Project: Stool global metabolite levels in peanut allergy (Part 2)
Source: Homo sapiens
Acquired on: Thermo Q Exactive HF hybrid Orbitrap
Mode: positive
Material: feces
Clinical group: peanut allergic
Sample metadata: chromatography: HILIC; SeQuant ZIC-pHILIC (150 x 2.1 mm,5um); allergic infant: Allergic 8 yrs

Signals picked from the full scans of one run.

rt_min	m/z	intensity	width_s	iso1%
11.89	152.129	2.6e5	27	-
11.89	300.343	2.5e5	11	-
11.89	258.157	2.2e5	15	-
11.89	149.058	2.1e5	5	-
11.89	256.083	1.8e5	15	-
11.89	196.082	1.7e5	12	-
11.89	273.157	1.6e5	13	-
11.89	123.041	1.4e5	40	-
11.89	101.079	1.3e5	12	-
11.89	287.133	1.2e5	22	-
11.89	192.024	1.2e5	23	-
11.89	315.158	1.1e5	21	-
11.91	212.055	6.6e5	11	6
11.91	101.080	2.5e5	15	-
11.91	435.190	2.2e5	17	-
11.91	105.068	2.1e5	14	-
11.91	315.156	1.9e5	15	-
11.91	211.144	1.5e5	14	-
11.91	242.187	1.3e5	9	-
11.91	114.055	1.1e5	13	-
11.94	104.090	7.4e5	12	-
11.94	128.071	2.7e5	8	-
11.94	329.172	2.2e5	18	-
11.94	68.050	1.7e5	12	-
11.94	142.050	1.6e5	7	-
11.94	180.124	1.6e5	19	-
11.94	271.130	1.2e5	14	-
11.94	104.109	1.2e5	14	-
11.96	162.077	6.2e5	13	-
11.96	256.136	4.2e5	5	17
11.96	203.115	3.1e5	14	-
11.96	119.084	2.7e5	12	-
11.96	460.200	2.1e5	14	-
11.96	135.049	1.8e5	6	-
11.96	190.072	1.3e5	10	-
11.98	104.052	5.6e5	12	-
11.98	139.018	3.2e5	11	-
11.98	117.782	1.4e5	15	-
11.98	118.392	1.3e5	5	-
11.98	271.127	1.3e5	18	-
11.98	118.100	1.2e5	11	-
12.01	188.056	3.1e5	9	-
12.01	118.074	1.2e5	7	-
12.01	333.167	1.1e5	13	-
12.01	320.143	1.1e5	36	-
12.01	116.035	1.1e5	10	-
12.03	118.064	6.6e5	10	-
12.03	166.071	6.4e5	14	-
12.03	88.040	3.5e5	14	-
12.03	139.056	3.4e5	14	-
12.03	147.077	2.5e5	12	-
12.03	160.134	2.0e5	50	-
12.03	310.111	1.5e5	16	-
12.03	187.145	1.5e5	17	-
12.03	130.087	1.4e5	22	-
12.03	329.174	1.1e5	33	-
12.05	104.052	4.1e5	9	-
12.05	76.028	1.2e5	15	-
12.08	241.080	2.2e5	11	-
12.08	212.175	1.8e5	20	-
12.08	146.082	1.7e5	11	-
12.08	128.071	1.3e5	20	-
12.10	236.185	4.5e5	99	-
12.10	117.066	2.1e5	12	-
12.10	123.041	1.9e5	27	-
12.10	241.083	1.6e5	14	-
12.10	285.146	1.2e5	14	-
12.10	288.117	1.2e5	21	-
12.10	310.115	1.1e5	7	-
12.10	227.115	1.1e5	11	-
12.12	79.044	2.3e5	12	-
12.12	418.154	2.0e5	16	-
12.12	261.121	1.2e5	20	-
12.15	118.062	7.6e5	12	-
12.15	231.189	3.4e5	15	-
12.15	418.158	1.6e5	12	-
12.15	261.118	1.2e5	18	-
12.15	216.064	1.2e5	9	-
12.17	280.140	6.0e5	16	-
12.17	135.102	5.9e5	17	-
12.17	244.165	5.6e5	21	-
12.17	165.088	2.0e5	47	-
12.17	252.109	1.1e5	17	-
12.17	250.093	1.1e5	7	-
12.20	280.138	6.5e5	16	11
12.20	206.103	5.7e5	11	6
12.20	276.168	2.4e5	17	-
12.20	178.071	1.2e5	24	-
12.23	146.082	1.5e5	27	-
12.25	176.144	3.2e5	9	-
12.25	268.080	1.5e5	16	-
12.25	242.067	1.3e5	17	-
12.25	263.122	1.2e5	13	-
12.25	323.143	1.1e5	20	-
12.27	276.165	2.5e5	17	-
12.27	249.109	2.4e5	15	-
12.27	146.981	1.8e5	14	-
12.27	242.065	1.4e5	11	-
12.27	165.055	1.2e5	15	-
12.29	351.197	5.1e5	9	11
12.29	136.097	2.7e5	35	-
12.29	242.103	2.5e5	15	-
12.29	70.066	2.4e5	12	-
12.29	242.101	2.1e5	15	-
12.29	249.107	2.0e5	18	-
12.29	114.055	1.8e5	13	-
12.29	268.083	1.5e5	15	-
12.29	373.178	1.5e5	12	-
12.29	86.097	1.5e5	20	-
12.29	275.159	1.3e5	31	-
12.29	179.070	1.2e5	15	-
12.31	133.097	1.6e5	11	-
12.31	175.549	1.4e5	9	-
12.31	160.074	1.3e5	11	-
12.31	176.660	1.3e5	12	-
12.31	149.064	1.1e5	5	-
12.34	176.145	6.9e5	11	8
12.34	159.113	1.6e5	12	-
12.34	373.182	1.3e5	8	-
12.34	115.087	1.1e5	16	-
12.36	199.089	3.5e5	14	-
12.36	272.173	2.0e5	29	-
12.36	192.032	1.8e5	16	-
12.36	130.087	1.4e5	21	-
12.36	353.193	1.4e5	21	22
12.36	381.189	1.1e5	34	-
12.36	114.056	1.1e5	6	-
12.38	176.061	5.7e5	18	-
12.38	102.128	2.9e5	21	-
12.38	197.056	2.8e5	15	-
12.38	234.077	2.2e5	20	-
12.38	248.162	2.1e5	16	-
12.38	248.159	1.9e5	19	-
12.38	205.082	1.4e5	27	-
12.38	381.185	1.4e5	35	-
12.38	166.087	1.2e5	37	-
12.40	160.097	3.9e5	14	-
12.40	245.112	2.0e5	13	-
12.40	86.097	1.2e5	10	-
12.40	150.113	1.1e5	24	-
12.42	176.146	3.8e5	10	-
12.42	169.097	3.6e5	152	-
12.42	171.027	2.0e5	10	-
12.42	259.139	1.7e5	22	-
12.42	245.114	1.5e5	15	-
12.42	162.998	1.5e5	14	-
12.42	325.111	1.3e5	38	-
12.42	540.199	1.3e5	21	-
12.42	189.099	1.1e5	14	-
12.44	156.139	3.1e5	21	-
12.44	540.205	1.1e5	21	-
12.46	247.128	1.7e5	13	-
12.46	399.143	1.3e5	17	28
12.48	285.145	3.1e5	14	15
12.48	285.143	2.9e5	15	16
12.48	345.167	2.4e5	14	20
12.48	247.130	2.0e5	13	-
12.48	259.141	1.5e5	25	-
12.48	337.162	1.5e5	18	24
12.50	234.077	3.2e5	29	-
12.50	232.166	3.1e5	15	-
12.50	72.082	2.8e5	72	-
12.50	212.176	2.8e5	23	-
12.50	345.165	2.4e5	13	20
12.50	366.107	2.1e5	22	-
12.50	272.170	1.9e5	35	15
12.50	233.125	1.3e5	9	-
12.50	337.159	1.2e5	27	29
12.53	361.152	4.4e5	39	19
12.53	168.068	2.0e5	10	-
12.53	205.083	1.7e5	31	-
12.53	325.114	1.4e5	32	36
12.55	276.120	3.2e5	14	13
12.55	217.081	2.3e5	11	-
12.55	204.099	2.0e5	13	-
12.55	224.113	1.2e5	33	-
12.55	241.117	1.2e5	15	-
12.57	212.176	2.3e5	11	-
12.57	204.098	1.8e5	18	-
12.57	97.992	1.6e5	24	-
12.57	140.035	1.4e5	10	-
12.57	707.222	1.3e5	15	39
12.57	219.153	1.1e5	14	-
12.59	276.118	3.7e5	12	11
12.59	187.144	3.5e5	20	-
12.59	217.082	3.0e5	11	-
12.59	180.045	1.6e5	19	-
12.61	127.069	2.6e5	13	-
12.61	395.200	1.2e5	17	-
12.61	267.169	1.1e5	28	-
12.64	163.051	4.3e5	14	-
12.64	167.991	2.4e5	10	6
12.64	94.029	1.9e5	17	-
12.64	267.172	1.1e5	27	-
12.68	403.132	1.1e5	14	26
12.70	164.074	7.6e5	14	-
12.70	236.184	5.1e5	10	-
12.70	98.061	4.6e5	13	-
12.70	207.150	3.0e5	17	11
12.70	261.157	1.4e5	15	-
12.70	158.155	1.2e5	36	-
12.72	123.041	2.8e5	18	-
12.72	265.128	2.5e5	18	13
12.72	261.155	2.0e5	13	-
12.72	140.035	1.5e5	10	-
12.72	247.166	1.4e5	14	-
12.72	102.056	1.2e5	13	-
12.74	265.130	3.0e5	18	11
12.74	92.071	1.6e5	19	-
12.79	172.072	5.9e5	14	-
12.79	198.085	1.5e5	6	-
12.79	168.069	1.2e5	11	-
12.81	234.044	3.9e5	12	-
12.81	162.076	3.1e5	31	-
12.81	263.161	2.8e5	18	19
12.81	207.150	1.9e5	12	-
12.81	272.136	1.5e5	13	-
12.81	181.108	1.4e5	14	15
12.81	192.033	1.3e5	13	-
12.81	130.087	1.3e5	27	-
12.81	289.152	1.1e5	24	-
12.83	275.170	1.7e5	13	12
12.83	275.173	1.6e5	16	12
12.83	265.174	1.3e5	16	-
12.85	265.177	1.1e5	19	-
12.88	263.159	1.9e5	27	-
12.88	364.123	1.6e5	17	13
12.88	364.120	1.5e5	19	14
12.90	88.076	2.8e5	41	-
12.90	409.170	2.7e5	18	-
12.92	413.123	1.9e5	16	23
12.97	171.149	2.4e5	219	-
12.97	413.119	2.0e5	18	22
12.97	285.143	1.6e5	14	15
12.99	262.152	4.0e5	14	-
12.99	222.098	3.8e5	14	5
12.99	285.146	2.2e5	12	11
12.99	205.119	1.1e5	16	-
13.03	301.149	1.5e5	46	16
13.06	373.157	3.1e5	16	15
13.06	86.097	1.4e5	43	-
13.08	373.159	3.8e5	17	12
13.08	352.178	1.9e5	17	-
13.08	527.157	1.5e5	22	-
13.08	97.992	1.4e5	47	-
13.08	301.152	1.4e5	46	18
13.12	160.134	1.1e5	8	-
13.14	234.145	4.0e5	12	5
13.14	365.107	2.0e5	18	-
13.14	262.152	1.7e5	5	-
13.14	261.155	1.2e5	13	-
13.14	261.157	1.1e5	18	-
13.17	204.135	6.1e5	13	4
13.17	417.186	5.0e5	18	14
13.17	265.139	2.6e5	23	12
13.17	309.167	2.3e5	16	12
13.17	309.164	2.1e5	17	13
13.19	278.125	5.9e5	19	8
13.19	145.134	5.7e5	23	5
13.21	417.188	4.8e5	18	15
13.27	222.098	1.1e5	11	-
13.29	265.140	3.5e5	29	-
13.29	146.082	1.2e5	48	-
13.31	147.113	3.3e5	37	-
13.31	89.108	2.8e5	147	-
13.31	304.160	1.9e5	14	-
13.31	185.129	1.7e5	21	-
13.31	527.161	1.6e5	19	24
13.35	123.041	3.8e5	59	7
13.35	522.201	2.2e5	40	19
13.35	527.159	1.6e5	43	24
13.38	144.982	7.4e5	107	-
13.38	144.102	5.0e5	20	-
13.38	278.125	3.4e5	11	-
13.38	304.163	1.9e5	15	-
13.40	297.146	1.2e5	19	19
13.44	213.099	4.3e5	118	-
13.44	279.155	3.9e5	19	10
13.44	297.143	1.1e5	22	20
13.46	522.206	2.1e5	37	23
13.46	249.145	1.6e5	18	-
13.46	205.082	1.2e5	14	-
13.48	291.154	1.7e5	23	15
13.53	233.150	3.8e5	10	7
13.53	291.156	1.7e5	23	15
13.55	276.156	5.2e5	15	5
13.55	166.108	1.5e5	34	-
13.57	144.102	4.3e5	15	7
13.57	471.216	1.2e5	26	26
13.63	369.211	1.1e5	16	-
13.65	258.144	1.2e5	12	-
13.67	159.186	1.9e5	10	-
13.67	391.172	1.4e5	17	-
13.69	291.165	3.6e5	15	10
13.69	448.202	1.8e5	18	17
13.69	225.123	1.8e5	24	15
13.71	291.167	3.6e5	14	10
13.71	159.113	2.9e5	7	-
13.71	163.133	2.8e5	84	-
13.71	391.169	1.9e5	12	-
13.71	214.091	1.8e5	25	-
13.71	448.206	1.4e5	18	23
13.73	199.119	2.2e5	17	15
13.73	167.118	2.0e5	29	-
13.75	202.131	5.2e5	11	14
13.75	301.149	4.0e5	14	12
13.75	160.147	2.7e5	22	10
13.75	225.124	1.5e5	17	-
13.75	233.151	1.4e5	7	-
13.75	227.066	1.4e5	11	-
13.75	176.103	1.3e5	16	-
13.75	466.212	1.2e5	15	10
13.77	159.113	3.0e5	16	10
13.81	319.162	5.2e5	15	9
13.81	199.119	2.3e5	16	-
13.83	319.160	4.3e5	16	10
13.83	295.149	1.7e5	37	10
13.83	244.658	1.4e5	15	16
13.83	290.172	1.3e5	19	12
13.85	295.151	1.9e5	36	8
13.85	244.657	1.3e5	16	17
13.85	290.170	1.1e5	19	13
13.87	177.051	2.4e5	15	-
13.92	159.185	2.2e5	13	9
13.92	345.167	1.4e5	16	25
13.96	148.097	2.7e5	50	-
13.96	383.114	1.8e5	25	14
13.96	345.164	1.6e5	16	21
13.98	123.041	3.8e5	15	-
13.98	214.091	1.6e5	37	-
13.98	247.141	1.2e5	9	-
14.00	74.097	2.1e5	159	-
14.02	277.152	1.5e5	14	-
14.05	128.071	1.3e5	30	-
14.07	247.166	3.8e5	16	8
14.07	277.149	1.9e5	14	-
14.07	98.097	1.4e5	17	-
14.07	383.118	1.2e5	37	-
14.13	128.071	1.5e5	15	-
14.13	180.045	1.3e5	79	-
14.15	184.145	1.9e5	22	-
14.15	105.043	1.2e5	27	-
14.20	152.128	3.3e5	81	5
14.20	81.053	2.0e5	104	-
14.27	171.113	5.0e5	96	-
14.27	145.164	1.7e5	5	-
14.31	72.082	4.0e5	17	-
14.31	136.097	1.8e5	29	-
14.31	142.948	1.4e5	47	-
14.31	145.167	1.3e5	6	-
14.33	309.164	1.9e5	40	-
14.33	226.154	1.6e5	6	-
14.35	145.102	4.4e5	9	-
14.42	145.102	6.5e5	5	8
14.42	146.980	3.1e5	148	-
14.42	137.108	2.1e5	31	-
14.42	233.125	1.3e5	26	-
14.44	309.167	1.9e5	30	-
14.44	233.124	1.2e5	25	-
14.44	145.151	1.2e5	19	-
14.46	145.101	6.1e5	5	9
14.46	72.082	6.0e5	9	-
14.46	145.164	5.5e5	4	12
14.46	147.138	2.5e5	23	-
14.46	116.071	2.3e5	89	-
14.46	86.097	1.4e5	10	-
14.46	151.123	1.1e5	14	-
14.48	145.166	6.9e5	9	9
14.48	128.954	4.5e5	59	-
14.48	319.162	2.7e5	16	6
14.48	213.098	2.4e5	19	-
14.48	144.719	1.5e5	6	-
14.48	145.196	1.3e5	15	-
14.48	145.550	1.3e5	9	-
14.50	246.181	5.6e5	13	-
14.52	72.082	7.0e5	7	-
14.52	164.930	1.2e5	19	-
14.56	128.071	1.5e5	46	-
14.56	130.087	1.3e5	22	-
14.56	180.045	1.1e5	29	-
14.58	145.166	7.2e5	5	-
14.58	234.077	6.8e5	19	-
14.58	214.091	1.6e5	59	-
14.58	293.169	1.5e5	39	-
14.58	293.172	1.4e5	28	-
14.58	197.129	1.2e5	11	-
14.60	191.103	1.5e5	15	-
14.62	144.983	3.3e5	23	-
14.62	213.134	1.2e5	23	-
14.62	166.087	1.1e5	54	-
14.65	145.165	6.5e5	14	-
14.65	72.082	5.5e5	8	5
14.65	246.182	3.0e5	14	-
14.65	213.099	2.1e5	18	-
14.65	167.118	1.2e5	20	-
14.65	145.197	1.1e5	20	-
14.67	191.103	1.4e5	8	-
14.67	233.160	1.1e5	6	-
14.69	277.104	2.1e5	16	-
14.71	86.097	3.1e5	13	-
